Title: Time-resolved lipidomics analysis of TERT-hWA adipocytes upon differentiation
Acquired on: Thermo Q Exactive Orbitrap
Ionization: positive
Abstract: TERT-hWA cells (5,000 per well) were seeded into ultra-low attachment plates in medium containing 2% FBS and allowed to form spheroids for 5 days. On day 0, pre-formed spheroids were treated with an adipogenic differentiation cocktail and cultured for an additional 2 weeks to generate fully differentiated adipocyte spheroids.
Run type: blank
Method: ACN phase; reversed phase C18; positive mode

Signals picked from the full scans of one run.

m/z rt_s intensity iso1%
582.744 2023 9.6e3 -
638.703 2026 1.1e4 -
294.207 2026 8.8e3 -
348.837 2026 7.7e3 -
660.685 2028 1.5e4 -
704.649 2028 1.3e4 -
279.033 2028 1.3e4 -
416.908 2028 1.3e4 -
556.708 2028 1.2e4 -
315.909 2028 1.1e4 -
329.889 2028 9.6e3 -
334.260 2028 7.7e3 -
342.963 2031 1.1e4 -
341.862 2031 1.0e4 -
372.239 2031 9.8e3 -
316.929 2031 9.7e3 -
446.766 2031 9.7e3 -
314.306 2031 9.3e3 -
282.192 2031 9.2e3 -
256.264 2031 9.1e3 -
526.767 2034 1.0e4 -
455.803 2034 9.4e3 -
618.774 2034 8.4e3 -
498.783 2037 1.5e4 -
260.002 2037 9.3e3 -
354.937 2037 9.2e3 -
726.632 2039 1.2e4 -
389.947 2039 9.6e3 -
360.906 2039 9.5e3 -
370.819 2042 1.1e4 -
578.691 2042 1.1e4 -
376.270 2042 1.0e4 -
568.714 2042 9.6e3 -
328.152 2042 8.8e3 -
514.756 2045 1.1e4 -
342.228 2045 1.0e4 -
702.745 2045 1.0e4 -
267.269 2047 8.1e3 -
482.796 2047 8.1e3 -
439.830 2050 1.3e4 -
